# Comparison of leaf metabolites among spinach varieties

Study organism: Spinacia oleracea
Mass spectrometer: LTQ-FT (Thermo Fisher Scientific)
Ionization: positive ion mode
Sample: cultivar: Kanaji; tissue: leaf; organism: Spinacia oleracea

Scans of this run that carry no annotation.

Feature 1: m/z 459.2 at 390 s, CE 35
{"data": [[203.1, 100], [399.6, 69]]}

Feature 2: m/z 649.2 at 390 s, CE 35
{"data": [[324.6, 100], [487.0, 32]]}

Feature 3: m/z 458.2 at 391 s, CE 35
{"data": [[134.2, 65], [186.8, 18], [277.5, 49], [295.6, 100], [420.7, 38], [428.0, 53]]}

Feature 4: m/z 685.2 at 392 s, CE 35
{"data": [[325.2, 100]]}

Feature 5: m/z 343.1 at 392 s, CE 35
{"data": [[145.1, 5], [163.0, 4], [180.0, 10], [259.0, 6], [271.1, 6], [272.0, 6], [275.1, 4], [288.1, 11], [289.0, 23], [289.9, 35], [314.6, 4], [315.4, 5], [324.9, 100], [326.0, 59]]}

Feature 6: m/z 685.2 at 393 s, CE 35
{"data": [[325.9, 84], [599.5, 100]]}

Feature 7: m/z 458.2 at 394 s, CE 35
{"data": [[134.0, 100], [248.3, 22]]}

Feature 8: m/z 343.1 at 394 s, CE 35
{"data": [[127.2, 8], [163.1, 7], [180.1, 16], [272.1, 7], [275.3, 9], [288.9, 19], [290.0, 38], [301.4, 6], [314.6, 10], [315.3, 13], [324.3, 13], [325.0, 100], [325.9, 45], [328.1, 16]]}

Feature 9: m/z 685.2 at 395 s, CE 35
{"data": [[288.6, 16], [326.3, 60], [342.4, 19], [430.2, 100]]}

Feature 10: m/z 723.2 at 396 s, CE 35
{"data": [[381.3, 66], [441.0, 100], [560.8, 62]]}

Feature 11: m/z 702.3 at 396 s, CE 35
{"data": [[196.2, 18], [502.8, 100], [643.1, 23]]}

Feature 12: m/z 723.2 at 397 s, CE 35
{"data": [[273.1, 10], [320.7, 45], [380.9, 29], [396.9, 10], [440.8, 100], [441.4, 7], [561.1, 27], [579.0, 12]]}

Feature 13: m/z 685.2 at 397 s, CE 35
{"data": [[324.9, 41], [341.9, 21], [373.5, 31], [503.5, 74], [523.1, 61], [638.1, 100], [667.3, 31]]}

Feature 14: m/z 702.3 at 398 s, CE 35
{"data": [[380.3, 100], [684.3, 100]]}

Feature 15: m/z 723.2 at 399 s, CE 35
{"data": [[261.3, 28], [307.2, 38], [350.6, 100], [384.0, 13], [560.3, 60]]}

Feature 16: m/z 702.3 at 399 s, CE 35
{"data": [[358.5, 63], [539.9, 100], [641.1, 84]]}

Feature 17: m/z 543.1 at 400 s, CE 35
{"data": [[363.1, 55], [381.1, 100]]}

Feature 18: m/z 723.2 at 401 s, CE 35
{"data": [[311.4, 35], [381.3, 92], [440.9, 70], [542.9, 100], [705.4, 53]]}

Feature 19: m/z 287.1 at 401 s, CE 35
{"data": [[124.2, 1], [150.3, 1], [168.2, 13], [169.2, 5], [186.1, 100], [197.2, 16], [223.2, 4], [241.1, 7], [269.2, 7]]}

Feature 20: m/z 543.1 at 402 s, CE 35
{"data": [[363.1, 49], [381.0, 100]]}

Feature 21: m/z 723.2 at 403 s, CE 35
{"data": [[219.4, 19], [367.1, 33], [380.6, 39], [423.2, 37], [440.8, 50], [470.6, 12], [524.0, 47], [542.9, 100], [561.1, 17], [571.0, 44]]}

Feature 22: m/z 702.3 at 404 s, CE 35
{"data": [[196.4, 34], [436.3, 78], [539.8, 100], [577.4, 89]]}

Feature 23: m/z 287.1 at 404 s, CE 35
{"data": [[124.2, 1], [142.3, 1], [150.2, 1], [168.2, 13], [169.2, 5], [186.1, 100], [197.1, 16], [223.2, 2], [241.2, 7], [269.2, 6]]}

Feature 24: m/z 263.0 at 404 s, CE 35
{"data": [[118.4, 9], [129.3, 5], [130.2, 16], [134.0, 9], [145.3, 25], [147.1, 5], [148.2, 12], [182.3, 4], [199.3, 2], [209.2, 4], [217.2, 46], [227.0, 29], [228.0, 16], [245.1, 100]]}

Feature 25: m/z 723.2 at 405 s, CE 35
{"data": [[280.3, 22], [381.1, 48], [440.8, 100], [542.8, 96], [560.9, 11], [667.1, 7], [669.2, 29], [704.7, 13]]}

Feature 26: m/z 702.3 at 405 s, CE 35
{"data": [[473.3, 10], [539.8, 100], [684.3, 16]]}

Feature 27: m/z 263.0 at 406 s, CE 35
{"data": [[102.3, 8], [118.3, 6], [130.2, 13], [145.3, 9], [147.2, 5], [148.2, 15], [172.2, 3], [182.0, 3], [199.0, 5], [217.1, 48], [227.1, 25], [228.1, 19], [235.1, 3], [245.0, 100]]}

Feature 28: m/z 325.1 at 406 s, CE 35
{"data": [[163.1, 1], [212.2, 4], [268.2, 100], [269.3, 20], [271.0, 2], [282.2, 1], [288.8, 5], [307.1, 2]]}

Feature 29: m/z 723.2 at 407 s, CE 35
{"data": [[224.0, 3], [322.5, 7], [381.1, 2], [440.9, 100], [500.8, 2], [513.3, 11], [560.8, 29], [680.1, 13]]}

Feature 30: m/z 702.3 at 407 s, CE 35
{"data": [[227.1, 42], [287.2, 43], [684.1, 100]]}

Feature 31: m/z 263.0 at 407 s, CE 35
{"data": [[84.3, 2], [102.3, 3], [130.2, 17], [134.2, 5], [145.3, 5], [148.3, 8], [172.1, 4], [185.3, 3], [199.2, 7], [210.1, 3], [217.1, 56], [227.0, 25], [228.1, 22], [245.0, 100]]}

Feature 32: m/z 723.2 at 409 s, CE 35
{"data": [[363.1, 18], [455.2, 98], [481.0, 39], [680.6, 100], [705.3, 64]]}

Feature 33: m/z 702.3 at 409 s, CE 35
{"data": [[359.9, 58], [497.0, 22], [522.2, 38], [529.4, 100], [579.7, 32], [597.1, 75], [632.7, 31], [659.2, 24], [666.5, 33]]}

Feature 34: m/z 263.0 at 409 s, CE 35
{"data": [[88.2, 4], [102.2, 7], [130.1, 8], [148.1, 19], [182.0, 5], [199.0, 10], [205.6, 4], [210.0, 4], [217.1, 66], [227.0, 31], [228.0, 39], [244.4, 10], [245.0, 100], [246.2, 3]]}

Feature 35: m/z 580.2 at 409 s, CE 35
{"data": [[184.1, 2], [195.1, 5], [202.1, 3], [221.1, 9], [234.8, 2], [238.1, 100], [335.3, 2], [336.2, 4], [367.2, 9], [368.3, 11], [449.3, 2], [547.7, 5], [562.8, 7], [563.5, 3]]}

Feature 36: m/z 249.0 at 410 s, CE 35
{"data": [[101.1, 6], [115.3, 26], [117.2, 15], [120.5, 10], [132.6, 6], [172.3, 13], [173.1, 100], [174.3, 5], [175.3, 9], [185.2, 7], [212.2, 8], [230.1, 9], [231.1, 43], [240.2, 11]]}

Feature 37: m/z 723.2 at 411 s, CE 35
{"data": [[363.1, 8], [380.2, 35], [393.2, 5], [404.3, 9], [441.0, 100], [484.8, 19], [512.9, 10], [572.1, 9], [636.3, 24], [672.9, 33], [704.7, 58], [705.5, 72], [723.4, 37]]}

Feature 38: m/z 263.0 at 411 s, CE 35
{"data": [[84.1, 5], [118.3, 4], [130.1, 16], [134.2, 9], [147.1, 4], [148.1, 14], [172.3, 5], [199.0, 4], [217.2, 43], [227.3, 23], [228.0, 30], [244.1, 10], [245.1, 100], [246.1, 13]]}

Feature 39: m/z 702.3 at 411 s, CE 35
{"data": [[331.2, 1], [409.3, 2], [427.2, 1], [445.1, 2], [462.0, 6], [465.9, 3], [480.3, 2], [481.7, 1], [493.1, 2], [561.3, 3], [562.0, 8], [580.0, 100], [633.7, 1], [684.2, 2]]}

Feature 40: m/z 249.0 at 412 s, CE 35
{"data": [[101.3, 12], [114.7, 9], [117.3, 10], [120.2, 20], [173.1, 61], [185.1, 15], [203.1, 11], [212.2, 14], [213.0, 17], [229.5, 11], [230.2, 22], [231.1, 100], [232.0, 78], [240.1, 18]]}

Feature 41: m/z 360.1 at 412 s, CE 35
{"data": [[185.2, 8], [198.2, 19], [213.2, 24], [223.2, 10], [227.2, 9], [245.1, 9], [259.2, 6], [270.1, 100], [294.1, 24], [324.2, 45], [325.0, 22], [342.1, 70], [343.1, 12], [345.3, 13]]}

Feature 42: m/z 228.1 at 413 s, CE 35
{"data": [[124.3, 5], [125.1, 11], [150.2, 6], [156.3, 4], [164.1, 4], [168.1, 11], [182.2, 38], [192.1, 11], [200.2, 16], [208.7, 6], [210.1, 100], [211.3, 5], [219.2, 6], [220.0, 4]]}

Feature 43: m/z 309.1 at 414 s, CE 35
{"data": [[116.2, 2], [144.1, 3], [145.1, 4], [162.1, 28], [163.2, 26], [179.1, 94], [180.1, 100], [233.0, 10], [234.1, 28], [246.1, 2], [273.2, 2], [291.2, 13], [292.1, 4], [300.0, 1]]}

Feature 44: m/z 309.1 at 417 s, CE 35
{"data": [[116.3, 2], [117.3, 1], [144.0, 3], [145.2, 3], [162.1, 26], [163.2, 25], [179.1, 95], [180.2, 100], [233.1, 9], [234.1, 26], [246.2, 2], [273.2, 2], [291.2, 11], [292.0, 2]]}

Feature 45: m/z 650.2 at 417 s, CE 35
{"data": [[263.3, 11], [269.1, 16], [327.9, 19], [378.2, 11], [388.6, 11], [422.2, 36], [522.1, 23], [531.3, 45], [545.0, 11], [596.2, 63], [612.9, 21], [616.0, 11], [632.2, 100], [633.4, 11]]}

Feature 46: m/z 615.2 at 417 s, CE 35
{"data": [[179.0, 2], [233.1, 2], [308.2, 44], [355.1, 12], [356.0, 6], [357.0, 77], [411.1, 5], [449.4, 2], [468.0, 7], [484.0, 7], [485.3, 14], [486.0, 100], [596.6, 2], [597.2, 30]]}

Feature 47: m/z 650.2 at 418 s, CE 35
{"data": [[260.1, 52], [294.1, 15], [308.1, 29], [326.3, 15], [422.3, 39], [423.9, 28], [425.2, 35], [488.0, 21], [513.3, 26], [521.3, 24], [522.2, 18], [531.1, 66], [595.0, 38], [632.3, 100]]}

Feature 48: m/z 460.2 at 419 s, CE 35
{"data": [[145.2, 8], [163.0, 14], [246.3, 9], [258.8, 8], [280.0, 77], [289.0, 22], [296.8, 7], [297.9, 100], [306.7, 16], [323.6, 9], [324.8, 55], [328.3, 16], [342.3, 6], [442.1, 25]]}

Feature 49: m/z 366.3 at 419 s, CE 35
{"data": [[115.0, 1], [118.3, 1], [173.0, 5], [179.3, 1], [203.2, 1], [204.2, 1], [220.3, 1], [237.3, 4], [249.1, 100], [348.2, 2], [357.5, 2]]}

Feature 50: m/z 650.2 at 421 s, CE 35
{"data": [[260.2, 92], [388.0, 54], [404.2, 58], [422.2, 100], [461.1, 40], [488.5, 48], [531.2, 74], [545.2, 87], [576.3, 53], [613.3, 53], [614.1, 49], [614.7, 35], [615.7, 38], [632.4, 89]]}

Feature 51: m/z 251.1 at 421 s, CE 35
{"data": [[105.2, 1], [122.1, 100], [130.3, 12], [188.1, 4], [205.2, 2], [233.1, 8], [234.2, 23]]}

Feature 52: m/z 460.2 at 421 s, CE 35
{"data": [[145.2, 9], [163.1, 13], [279.3, 15], [280.0, 77], [288.6, 11], [297.8, 100], [324.9, 32], [328.1, 13], [341.4, 12], [345.3, 18], [415.6, 8], [416.3, 42], [442.3, 22], [451.6, 10]]}

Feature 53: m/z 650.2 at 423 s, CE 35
{"data": [[400.1, 52], [403.3, 93], [415.5, 92], [420.8, 81], [422.2, 94], [455.1, 48], [474.2, 46], [498.3, 64], [520.9, 40], [531.3, 56], [613.4, 38], [614.5, 65], [631.8, 100], [632.7, 100]]}

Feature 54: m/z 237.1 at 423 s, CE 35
{"data": [[86.3, 100], [87.3, 58], [88.3, 2], [118.3, 5], [119.3, 5], [166.1, 11], [176.1, 2], [186.3, 2], [187.0, 5], [191.2, 1], [204.0, 3], [204.9, 23], [218.1, 2], [219.1, 4]]}

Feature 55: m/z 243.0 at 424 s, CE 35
{"data": [[109.3, 2], [127.3, 3], [129.1, 3], [168.2, 9], [177.2, 13], [178.2, 6], [186.2, 5], [196.5, 15], [197.2, 100], [213.9, 3], [215.3, 6], [220.2, 3], [225.0, 80], [238.5, 3]]}

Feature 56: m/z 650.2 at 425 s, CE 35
{"data": [[254.9, 50], [420.9, 45], [442.2, 38], [447.1, 40], [514.1, 75], [516.1, 64], [516.8, 49], [531.3, 96], [560.1, 36], [570.2, 100], [613.0, 39], [614.0, 49], [630.2, 68], [633.3, 69]]}

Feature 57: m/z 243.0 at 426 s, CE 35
{"data": [[109.5, 7], [153.2, 4], [168.0, 15], [177.0, 4], [178.3, 4], [185.4, 4], [186.1, 3], [190.2, 3], [195.9, 11], [197.1, 100], [198.2, 3], [207.1, 3], [224.9, 100], [234.1, 3]]}

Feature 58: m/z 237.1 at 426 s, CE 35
{"data": [[86.3, 100], [87.3, 59], [118.2, 8], [119.2, 7], [166.2, 13], [177.1, 2], [180.2, 2], [186.4, 2], [187.0, 6], [191.1, 3], [204.0, 3], [204.8, 16], [218.0, 2], [219.2, 4]]}

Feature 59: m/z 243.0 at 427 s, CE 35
{"data": [[73.4, 2], [107.4, 3], [127.4, 3], [129.4, 3], [140.0, 7], [153.2, 3], [168.2, 10], [177.1, 3], [186.0, 19], [197.0, 100], [207.2, 4], [214.0, 2], [215.1, 3], [225.1, 99]]}

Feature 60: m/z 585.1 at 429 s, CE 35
{"data": [[302.8, 12], [332.8, 15], [363.0, 14], [381.1, 9], [404.9, 27], [422.5, 14], [423.1, 30], [455.1, 11], [456.1, 100], [493.0, 36], [510.0, 18], [523.1, 18], [548.9, 9], [567.1, 61]]}

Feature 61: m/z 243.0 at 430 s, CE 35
{"data": [[109.3, 5], [168.1, 3], [169.0, 2], [176.2, 3], [177.2, 2], [184.6, 2], [186.2, 10], [194.4, 3], [196.2, 7], [197.2, 100], [207.4, 2], [214.4, 6], [224.2, 8], [225.1, 64]]}

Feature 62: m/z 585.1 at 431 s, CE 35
{"data": [[280.2, 7], [303.1, 20], [362.8, 17], [381.0, 11], [384.8, 6], [405.0, 15], [423.0, 30], [455.3, 16], [456.1, 100], [493.0, 36], [509.8, 8], [523.0, 13], [549.0, 15], [566.9, 40]]}

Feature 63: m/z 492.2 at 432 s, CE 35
{"data": [[150.2, 100], [240.3, 2], [296.1, 3], [306.4, 1], [311.9, 2], [331.0, 2], [343.9, 3], [375.0, 2], [394.1, 1], [402.2, 2], [424.8, 2], [446.4, 1], [474.2, 2], [475.3, 2]]}

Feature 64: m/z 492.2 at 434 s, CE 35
{"data": [[150.2, 100], [281.1, 1], [321.5, 1], [330.4, 1], [342.8, 1], [358.0, 1], [402.3, 2], [427.7, 2], [456.8, 1], [474.3, 3]]}

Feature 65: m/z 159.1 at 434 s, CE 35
{"data": [[72.4, 1], [77.2, 1], [97.2, 2], [99.2, 3], [102.4, 4], [114.2, 2], [116.1, 4], [117.1, 3], [127.2, 3], [131.2, 3], [136.1, 2], [138.3, 3], [141.1, 100], [150.1, 2]]}

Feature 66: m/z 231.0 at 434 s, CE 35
{"data": [[114.9, 52], [132.3, 23], [143.1, 41], [151.1, 36], [157.2, 24], [170.5, 28], [172.3, 20], [184.1, 53], [187.5, 21], [189.2, 26], [203.3, 58], [212.3, 33], [213.2, 100], [214.2, 79]]}

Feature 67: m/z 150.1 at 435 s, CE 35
{"data": [[102.3, 1], [104.2, 31], [133.1, 100]]}

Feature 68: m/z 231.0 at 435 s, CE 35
{"data": [[130.3, 20], [132.4, 18], [142.3, 32], [143.2, 34], [168.3, 19], [173.2, 20], [185.2, 76], [187.9, 18], [196.3, 28], [202.1, 18], [203.2, 30], [212.4, 70], [213.0, 100], [214.1, 58]]}

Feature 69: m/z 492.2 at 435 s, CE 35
{"data": [[150.1, 100]]}

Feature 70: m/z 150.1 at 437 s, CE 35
{"data": [[104.2, 31], [133.2, 100]]}

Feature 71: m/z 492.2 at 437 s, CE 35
{"data": [[150.1, 100], [321.0, 2], [331.6, 1], [417.4, 1], [474.1, 1]]}

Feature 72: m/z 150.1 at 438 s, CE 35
{"data": [[104.2, 33], [133.2, 100]]}

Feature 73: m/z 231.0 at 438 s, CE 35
{"data": [[112.3, 9], [127.5, 24], [130.2, 29], [133.2, 14], [153.3, 28], [184.4, 8], [185.3, 100], [186.9, 38], [195.0, 61], [203.3, 5], [212.4, 71], [213.1, 65], [214.1, 51]]}

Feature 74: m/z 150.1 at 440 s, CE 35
{"data": [[102.3, 1], [104.2, 34], [133.1, 100]]}

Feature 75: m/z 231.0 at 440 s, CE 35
{"data": [[90.5, 17], [145.3, 17], [146.3, 13], [157.3, 13], [163.8, 14], [184.2, 100], [184.9, 50], [186.9, 12], [189.2, 17], [197.4, 19], [199.1, 23], [200.9, 14], [213.1, 13], [214.2, 91]]}

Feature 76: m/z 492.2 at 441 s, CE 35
{"data": [[150.2, 100], [312.0, 2]]}

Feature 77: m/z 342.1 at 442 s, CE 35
{"data": [[104.2, 3], [133.2, 10], [144.4, 4], [150.2, 100], [180.0, 1], [244.9, 2], [274.0, 26], [305.3, 1], [309.2, 2], [310.1, 6], [314.2, 1], [323.2, 5], [324.7, 7]]}

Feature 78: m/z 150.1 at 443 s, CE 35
{"data": [[102.2, 1], [104.2, 36], [133.2, 100]]}

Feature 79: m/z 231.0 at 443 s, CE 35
{"data": [[159.1, 26], [184.4, 10], [186.0, 10], [212.3, 41], [213.2, 100], [214.1, 55], [221.3, 49]]}

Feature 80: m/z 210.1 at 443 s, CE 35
{"data": [[175.0, 5], [192.9, 100]]}

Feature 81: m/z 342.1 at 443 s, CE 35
{"data": [[104.2, 1], [133.1, 12], [144.2, 3], [150.2, 100], [180.2, 2], [274.1, 21], [288.6, 1], [310.0, 8], [323.2, 4], [324.2, 2]]}

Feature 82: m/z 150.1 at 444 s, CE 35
{"data": [[102.3, 1], [104.2, 31], [133.1, 100]]}

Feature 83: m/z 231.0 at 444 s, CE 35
{"data": [[70.3, 39], [116.0, 40], [175.2, 87], [188.1, 80], [202.4, 66], [214.3, 100]]}

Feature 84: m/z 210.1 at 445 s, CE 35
{"data": [[175.0, 7], [192.9, 100]]}

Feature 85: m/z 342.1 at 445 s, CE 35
{"data": [[104.5, 2], [118.4, 1], [133.2, 15], [144.4, 1], [150.1, 100], [221.0, 1], [274.2, 24], [288.8, 1], [309.9, 6], [323.2, 2], [324.1, 3], [325.0, 2], [333.2, 1]]}

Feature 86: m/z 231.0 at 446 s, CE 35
{"data": [[72.4, 18], [121.4, 45], [130.9, 12], [184.4, 14], [199.3, 41], [213.2, 100], [214.0, 47], [221.6, 59]]}

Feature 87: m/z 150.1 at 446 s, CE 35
{"data": [[102.2, 1], [104.2, 29], [133.2, 100]]}

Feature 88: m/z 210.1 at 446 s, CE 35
{"data": [[175.0, 6], [192.9, 100]]}

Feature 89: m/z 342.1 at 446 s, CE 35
{"data": [[104.2, 2], [127.3, 2], [133.1, 10], [144.2, 3], [150.1, 100], [163.0, 2], [274.1, 32], [288.9, 2], [307.2, 2], [309.3, 2], [310.1, 9], [323.2, 2], [324.2, 3], [324.9, 3]]}

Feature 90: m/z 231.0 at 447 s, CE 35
{"data": [[125.1, 45], [145.1, 71], [186.9, 100], [214.3, 79]]}

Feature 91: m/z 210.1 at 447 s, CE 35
{"data": [[175.1, 6], [193.0, 100]]}
